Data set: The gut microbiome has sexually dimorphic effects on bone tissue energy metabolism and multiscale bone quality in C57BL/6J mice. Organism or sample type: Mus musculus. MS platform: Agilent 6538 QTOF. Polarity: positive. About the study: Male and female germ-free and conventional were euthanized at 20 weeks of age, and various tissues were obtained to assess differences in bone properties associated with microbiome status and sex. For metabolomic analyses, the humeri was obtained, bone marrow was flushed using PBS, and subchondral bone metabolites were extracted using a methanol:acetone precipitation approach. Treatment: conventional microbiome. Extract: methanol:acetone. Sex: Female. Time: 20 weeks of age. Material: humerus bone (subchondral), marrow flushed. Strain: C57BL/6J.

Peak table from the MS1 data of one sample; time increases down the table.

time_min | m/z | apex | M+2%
5.72 | 341.299 | 3.7e3 | -
5.72 | 124.450 | 2.4e3 | -
5.72 | 138.904 | 1.9e3 | -
5.75 | 258.812 | 3.5e3 | -
5.75 | 122.068 | 2.1e3 | -
5.75 | 313.269 | 2.1e3 | -
5.77 | 627.526 | 3.7e3 | -
5.77 | 450.149 | 2.2e3 | -
5.79 | 909.534 | 5.0e3 | -
5.79 | 139.117 | 4.4e3 | -
5.79 | 931.517 | 1.7e3 | -
5.81 | 491.786 | 5.8e3 | -
5.81 | 124.408 | 2.8e3 | -
5.81 | 217.103 | 2.5e3 | -
5.81 | 933.533 | 2.1e3 | -
5.84 | 505.805 | 4.2e3 | -
5.84 | 965.539 | 3.7e3 | -
5.86 | 493.105 | 4.3e3 | -
5.88 | 124.222 | 4.8e3 | -
5.88 | 440.308 | 4.6e3 | -
5.88 | 900.536 | 3.5e3 | -
5.88 | 124.384 | 3.2e3 | -
5.88 | 122.903 | 2.3e3 | -
5.88 | 967.257 | 2.2e3 | -
5.90 | 611.039 | 4.4e3 | -
5.90 | 613.035 | 3.3e3 | -
5.90 | 945.277 | 3.1e3 | -
5.90 | 131.927 | 2.9e3 | -
5.90 | 638.059 | 2.3e3 | -
5.90 | 125.154 | 2.0e3 | -
5.93 | 580.097 | 5.4e3 | -
5.93 | 923.294 | 5.3e3 | -
5.93 | 555.076 | 3.9e3 | -
5.93 | 901.308 | 3.5e3 | -
5.95 | 548.101 | 4.5e3 | -
5.95 | 124.450 | 2.8e3 | -
5.97 | 790.566 | 4.8e3 | -
5.97 | 124.326 | 3.7e3 | -
5.97 | 124.349 | 3.5e3 | -
6.00 | 496.215 | 5.6e3 | -
6.00 | 124.377 | 3.2e3 | -
6.02 | 913.513 | 4.6e3 | -
6.02 | 794.591 | 3.9e3 | -
6.02 | 826.521 | 3.8e3 | -
6.04 | 124.287 | 4.6e3 | -
6.06 | 778.526 | 5.1e3 | -
6.06 | 124.318 | 3.8e3 | -
6.06 | 254.821 | 3.2e3 | -
6.09 | 570.272 | 4.1e3 | -
6.13 | 112.895 | 2.6e3 | -
6.15 | 730.529 | 4.1e3 | -
6.15 | 746.596 | 4.1e3 | -
6.15 | 125.154 | 1.9e3 | -
6.15 | 592.256 | 1.7e3 | -
6.18 | 124.404 | 2.9e3 | -
6.18 | 114.088 | 2.7e3 | -
6.18 | 305.154 | 2.3e3 | -
6.22 | 198.125 | 2.2e3 | -
6.22 | 122.141 | 2.2e3 | -
6.24 | 124.291 | 4.0e3 | -
6.24 | 220.064 | 3.7e3 | -
6.24 | 706.524 | 3.0e3 | -
6.24 | 123.939 | 2.0e3 | -
6.24 | 124.901 | 1.7e3 | -
6.27 | 136.057 | 1.7e3 | -
6.29 | 535.811 | 6.0e3 | -
6.29 | 159.073 | 2.3e3 | -
6.29 | 122.068 | 2.2e3 | -
6.29 | 314.779 | 2.0e3 | -
6.29 | 316.776 | 1.8e3 | -
6.31 | 526.306 | 5.3e3 | -
6.34 | 198.855 | 1.7e3 | -
6.36 | 124.423 | 2.2e3 | -
6.36 | 460.262 | 1.9e3 | -
6.36 | 161.101 | 1.6e3 | -
6.38 | 527.312 | 2.3e3 | -
6.38 | 283.833 | 2.0e3 | -
6.40 | 113.939 | 4.8e3 | -
6.40 | 122.903 | 4.4e3 | -
6.40 | 120.078 | 2.4e3 | -
6.40 | 205.063 | 1.4e3 | -
6.40 | 125.010 | 1.0e3 | -
6.43 | 548.288 | 2.2e3 | -
6.43 | 139.984 | 2.1e3 | -
6.43 | 305.148 | 2.0e3 | -
6.43 | 151.121 | 2.0e3 | -
6.43 | 281.839 | 1.7e3 | -
6.43 | 124.489 | 1.7e3 | -
6.45 | 113.068 | 2.4e3 | -
6.45 | 198.121 | 2.3e3 | -
6.45 | 1221.976 | 1.7e3 | -
6.47 | 261.128 | 6.0e3 | -
6.47 | 195.924 | 3.4e3 | -
6.47 | 180.899 | 2.3e3 | -
6.47 | 643.279 | 2.0e3 | -
6.47 | 131.959 | 1.9e3 | -
6.49 | 557.825 | 5.3e3 | -
6.49 | 568.289 | 5.1e3 | -
6.49 | 142.945 | 4.3e3 | -
6.49 | 124.268 | 3.2e3 | -
6.49 | 124.338 | 2.1e3 | -
6.49 | 158.959 | 1.6e3 | -
6.52 | 230.092 | 4.6e3 | -
6.52 | 127.028 | 3.9e3 | -
6.52 | 128.140 | 2.1e3 | -
6.52 | 124.388 | 2.0e3 | -
6.52 | 216.918 | 1.3e3 | -
6.54 | 137.922 | 2.5e3 | -
6.56 | 815.688 | 5.2e3 | -
6.56 | 813.673 | 4.0e3 | -
6.59 | 101.114 | 1.8e3 | -
6.59 | 138.965 | 1.5e3 | -
6.61 | 787.655 | 4.4e3 | -
6.61 | 197.920 | 1.9e3 | -
6.63 | 623.308 | 3.0e3 | -
6.63 | 124.307 | 2.5e3 | -
6.63 | 116.102 | 2.1e3 | -
6.63 | 245.133 | 2.0e3 | -
6.63 | 215.119 | 1.9e3 | -
6.63 | 182.958 | 1.7e3 | -
6.63 | 124.474 | 1.4e3 | -
6.63 | 124.505 | 1.4e3 | -
6.65 | 177.918 | 2.0e3 | -
6.65 | 160.943 | 1.4e3 | -
6.68 | 278.074 | 4.5e3 | -
6.68 | 141.933 | 3.1e3 | -
6.68 | 124.342 | 2.0e3 | -
6.70 | 167.152 | 1.7e3 | -
6.72 | 579.838 | 5.6e3 | -
6.72 | 725.546 | 5.1e3 | -
6.72 | 210.013 | 2.4e3 | -
6.72 | 116.970 | 2.4e3 | -
6.72 | 198.125 | 2.2e3 | -
6.72 | 113.068 | 1.5e3 | -
6.74 | 120.907 | 6.1e3 | -
6.74 | 217.103 | 5.3e3 | -
6.74 | 117.957 | 3.1e3 | -
6.74 | 1259.934 | 1.7e3 | -
6.74 | 245.095 | 1.6e3 | -
6.79 | 113.935 | 4.9e3 | -
6.79 | 214.136 | 3.7e3 | -
6.79 | 131.959 | 2.1e3 | -
6.81 | 276.094 | 4.8e3 | -
6.84 | 102.940 | 1.5e3 | -
6.86 | 116.947 | 1.7e3 | -
6.90 | 658.299 | 4.5e3 | -
6.90 | 312.630 | 4.0e3 | -
6.90 | 675.290 | 3.8e3 | -
6.90 | 195.924 | 2.7e3 | -
6.90 | 531.240 | 2.4e3 | -
6.90 | 175.915 | 2.2e3 | -
6.93 | 648.273 | 4.8e3 | -
6.93 | 311.628 | 4.7e3 | -
6.93 | 612.312 | 4.3e3 | -
6.93 | 602.353 | 3.7e3 | -
6.93 | 658.228 | 2.3e3 | -
6.97 | 560.300 | 3.9e3 | -
6.99 | 124.994 | 2.6e3 | -
7.02 | 316.021 | 5.4e3 | -
7.02 | 596.257 | 5.0e3 | -
7.02 | 586.228 | 5.0e3 | -
7.02 | 280.073 | 4.0e3 | -
7.02 | 140.540 | 3.9e3 | -
7.02 | 126.997 | 3.5e3 | -
7.04 | 459.241 | 4.1e3 | -
7.04 | 237.987 | 3.5e3 | -
7.04 | 124.183 | 2.8e3 | -
7.06 | 516.301 | 6.0e3 | -
7.08 | 532.363 | 5.9e3 | -
7.08 | 124.218 | 2.3e3 | -
7.11 | 425.224 | 5.1e3 | -
7.11 | 134.891 | 3.7e3 | -
7.13 | 115.960 | 6.1e3 | -
7.13 | 113.939 | 5.1e3 | -
7.13 | 623.864 | 3.9e3 | -
7.15 | 268.638 | 4.5e3 | -
7.18 | 128.960 | 5.3e3 | -
7.18 | 236.076 | 4.0e3 | -
7.18 | 572.325 | 3.2e3 | -
7.18 | 116.947 | 2.5e3 | -
7.18 | 124.287 | 2.0e3 | -
7.18 | 124.311 | 1.8e3 | -
7.20 | 104.954 | 3.4e3 | -
7.20 | 121.086 | 2.5e3 | -
7.24 | 215.119 | 2.4e3 | -
7.24 | 124.260 | 2.1e3 | -
7.24 | 154.899 | 1.7e3 | -
7.24 | 124.357 | 1.5e3 | -
7.27 | 198.121 | 2.9e3 | -
7.27 | 146.064 | 2.5e3 | -
7.27 | 158.959 | 1.9e3 | -
7.29 | 113.935 | 4.7e3 | -
7.29 | 110.005 | 4.4e3 | -
7.29 | 193.923 | 3.7e3 | -
7.29 | 195.924 | 2.4e3 | -
7.29 | 154.129 | 1.9e3 | -
7.31 | 116.069 | 2.2e3 | -
7.31 | 220.860 | 2.1e3 | -
7.31 | 124.384 | 1.4e3 | -
7.33 | 439.900 | 5.5e3 | -
7.33 | 645.875 | 3.6e3 | -
7.33 | 120.078 | 1.8e3 | -
7.33 | 167.152 | 1.7e3 | -
7.33 | 124.280 | 1.7e3 | -
7.36 | 175.118 | 4.7e3 | -
7.38 | 214.136 | 3.3e3 | -
7.38 | 305.148 | 1.9e3 | -
7.43 | 139.100 | 3.3e3 | -
7.43 | 124.229 | 1.9e3 | -
7.47 | 160.947 | 3.0e3 | -
7.47 | 141.933 | 2.9e3 | -
7.49 | 117.957 | 2.9e3 | -
7.49 | 220.854 | 2.5e3 | -
7.49 | 133.964 | 2.4e3 | -
7.49 | 105.940 | 2.2e3 | -
7.49 | 245.095 | 2.0e3 | -
7.49 | 127.959 | 1.4e3 | -
7.52 | 454.572 | 5.4e3 | -
7.52 | 116.970 | 2.6e3 | -
7.52 | 667.891 | 2.5e3 | -
7.52 | 1259.931 | 1.8e3 | -
7.58 | 262.918 | 1.9e3 | -
7.58 | 139.984 | 1.8e3 | -
7.61 | 289.155 | 1.9e3 | -
7.63 | 113.939 | 4.3e3 | -
7.63 | 288.918 | 3.3e3 | -
7.63 | 162.939 | 1.7e3 | -
7.63 | 124.222 | 1.6e3 | -
7.65 | 232.886 | 2.6e3 | -
7.65 | 124.311 | 1.4e3 | -
7.65 | 129.933 | 1.3e3 | -
7.68 | 248.893 | 2.8e3 | -
7.68 | 131.959 | 1.9e3 | -
7.68 | 305.154 | 1.8e3 | -
7.68 | 154.899 | 1.5e3 | -
7.70 | 220.860 | 3.2e3 | -
7.70 | 226.152 | 2.2e3 | -
7.70 | 124.357 | 1.3e3 | -
7.72 | 120.964 | 5.6e3 | -
7.72 | 692.378 | 5.5e3 | -
7.72 | 177.955 | 1.5e3 | -
7.77 | 141.953 | 5.9e3 | -
7.77 | 220.854 | 3.2e3 | -
7.77 | 101.990 | 2.2e3 | -
7.77 | 159.965 | 1.7e3 | -
7.79 | 178.884 | 3.2e3 | -
7.79 | 130.998 | 1.9e3 | -
7.81 | 143.995 | 5.5e3 | -
7.81 | 204.884 | 5.4e3 | -
7.81 | 102.937 | 2.7e3 | -
7.81 | 124.210 | 1.8e3 | -
7.81 | 193.972 | 1.6e3 | -
7.81 | 215.119 | 1.4e3 | -
7.83 | 100.928 | 2.9e3 | -
7.83 | 272.873 | 1.8e3 | -
7.83 | 292.869 | 1.7e3 | -
7.83 | 124.229 | 1.6e3 | -
7.83 | 245.133 | 1.5e3 | -
7.83 | 413.261 | 1.4e3 | -
7.86 | 160.982 | 3.9e3 | -
7.86 | 318.871 | 2.2e3 | -
7.88 | 205.905 | 3.7e3 | -
7.90 | 231.905 | 5.2e3 | -
7.90 | 245.013 | 5.2e3 | -
7.90 | 714.394 | 3.4e3 | -
7.90 | 130.155 | 2.5e3 | -
7.90 | 254.965 | 2.3e3 | -
7.90 | 149.935 | 1.8e3 | -
7.90 | 104.951 | 1.8e3 | -
7.90 | 322.946 | 1.3e3 | -
7.92 | 102.923 | 2.9e3 | -
7.92 | 221.874 | 2.4e3 | -
7.92 | 116.102 | 1.9e3 | -
7.92 | 126.097 | 1.6e3 | -
7.92 | 124.260 | 1.3e3 | -
7.95 | 144.923 | 2.0e3 | -
7.95 | 262.918 | 1.8e3 | -
7.95 | 194.932 | 1.5e3 | -
7.97 | 162.916 | 4.6e3 | -
7.97 | 174.874 | 4.4e3 | -
7.97 | 156.074 | 3.6e3 | -
7.97 | 197.891 | 2.1e3 | -
7.97 | 161.977 | 2.0e3 | -
7.97 | 295.188 | 1.6e3 | -
7.99 | 141.957 | 5.5e3 | -
7.99 | 217.103 | 4.7e3 | -
7.99 | 109.987 | 2.2e3 | -
7.99 | 288.918 | 1.9e3 | -
8.02 | 113.935 | 4.4e3 | -
8.02 | 223.030 | 2.8e3 | -
8.02 | 220.932 | 1.8e3 | -
8.02 | 124.202 | 1.5e3 | -
8.02 | 118.964 | 1.4e3 | -
8.06 | 125.984 | 3.7e3 | -
8.06 | 305.154 | 2.0e3 | -
8.06 | 110.956 | 1.8e3 | -
8.08 | 115.956 | 5.8e3 | -
8.08 | 498.938 | 5.0e3 | -
8.08 | 736.406 | 2.7e3 | -
8.08 | 124.160 | 2.6e3 | -
8.08 | 102.940 | 2.3e3 | -
8.08 | 170.087 | 1.5e3 | -
8.11 | 217.097 | 4.6e3 | -
8.11 | 220.880 | 3.8e3 | -
8.11 | 241.125 | 2.6e3 | -
8.13 | 126.997 | 2.1e3 | -
8.13 | 241.877 | 1.2e3 | -
8.15 | 109.073 | 3.6e3 | -
8.15 | 124.284 | 1.2e3 | -
8.17 | 130.084 | 3.6e3 | -
8.17 | 128.948 | 2.3e3 | -
8.17 | 158.946 | 1.6e3 | -
8.20 | 140.915 | 3.1e3 | -
8.20 | 125.964 | 2.2e3 | -
8.20 | 116.102 | 2.2e3 | -
8.20 | 124.183 | 1.6e3 | -
8.22 | 107.947 | 5.7e3 | -
8.22 | 256.902 | 2.8e3 | -
8.22 | 246.857 | 2.2e3 | -
8.22 | 245.095 | 1.8e3 | -
8.22 | 124.295 | 1.4e3 | -
8.24 | 142.974 | 5.0e3 | -
8.24 | 193.923 | 3.2e3 | -
8.24 | 102.937 | 2.6e3 | -
8.24 | 413.261 | 1.6e3 | -
8.24 | 124.280 | 1.5e3 | -
8.27 | 215.119 | 1.8e3 | -
8.29 | 126.089 | 2.1e3 | -
8.31 | 131.959 | 1.9e3 | -
8.31 | 111.965 | 1.8e3 | -
8.33 | 113.935 | 3.6e3 | -
8.36 | 108.957 | 4.7e3 | -
8.36 | 201.883 | 2.4e3 | -
8.36 | 116.947 | 2.0e3 | -
8.38 | 124.214 | 1.5e3 | -
8.38 | 162.939 | 1.4e3 | -
8.38 | 141.978 | 1.4e3 | -
8.40 | 113.939 | 3.6e3 | -
8.40 | 160.947 | 2.2e3 | -
8.42 | 115.960 | 5.7e3 | -
8.42 | 526.298 | 2.7e3 | -
8.42 | 112.976 | 1.9e3 | -
8.42 | 295.188 | 1.5e3 | -
8.45 | 124.303 | 1.5e3 | -
8.45 | 193.967 | 1.3e3 | -
8.47 | 124.249 | 1.4e3 | -
8.49 | 134.891 | 5.3e3 | -
8.49 | 217.103 | 3.9e3 | -
8.49 | 220.860 | 2.2e3 | -
8.49 | 226.152 | 2.0e3 | -
8.49 | 121.964 | 1.7e3 | -
8.49 | 241.877 | 1.4e3 | -
8.52 | 141.933 | 2.0e3 | -
8.52 | 172.856 | 1.6e3 | -
8.52 | 234.902 | 1.3e3 | -
8.54 | 116.951 | 2.6e3 | -
8.54 | 124.338 | 1.2e3 | -
8.54 | 292.875 | 1.2e3 | -
8.56 | 220.875 | 3.4e3 | -
8.56 | 124.160 | 2.4e3 | -
8.56 | 124.183 | 1.8e3 | -
8.56 | 116.102 | 1.7e3 | -
8.56 | 215.119 | 1.6e3 | -
8.58 | 100.928 | 2.6e3 | -
8.58 | 221.874 | 1.9e3 | -
8.61 | 116.970 | 2.0e3 | -
8.61 | 124.280 | 1.4e3 | -
8.63 | 236.851 | 3.1e3 | -
8.63 | 128.956 | 2.4e3 | -
8.63 | 305.154 | 1.9e3 | -
8.63 | 118.964 | 1.7e3 | -
8.63 | 194.932 | 1.3e3 | -
8.65 | 305.148 | 1.9e3 | -
8.65 | 110.956 | 1.8e3 | -
8.65 | 124.318 | 1.2e3 | -
8.67 | 100.939 | 1.9e3 | -
8.67 | 110.974 | 1.5e3 | -
8.67 | 124.272 | 1.2e3 | -
8.70 | 220.854 | 2.4e3 | -
8.70 | 104.954 | 2.0e3 | -
8.72 | 139.100 | 2.3e3 | -
8.72 | 133.964 | 2.0e3 | -
8.72 | 158.946 | 1.7e3 | -
8.72 | 295.188 | 1.6e3 | -
8.74 | 141.957 | 5.2e3 | -
8.76 | 557.299 | 6.1e3 | -
8.76 | 193.928 | 4.5e3 | -
8.76 | 140.915 | 2.2e3 | -
8.76 | 111.965 | 1.8e3 | -
8.76 | 262.918 | 1.6e3 | -
8.76 | 102.053 | 1.3e3 | -
8.79 | 193.923 | 4.1e3 | -
8.79 | 128.960 | 2.9e3 | -
8.79 | 324.886 | 1.8e3 | -
8.79 | 123.054 | 1.5e3 | -
8.79 | 132.899 | 1.3e3 | -
8.81 | 160.947 | 1.7e3 | -
8.81 | 282.856 | 1.3e3 | -
8.81 | 124.202 | 1.2e3 | -
8.83 | 213.886 | 1.5e3 | -
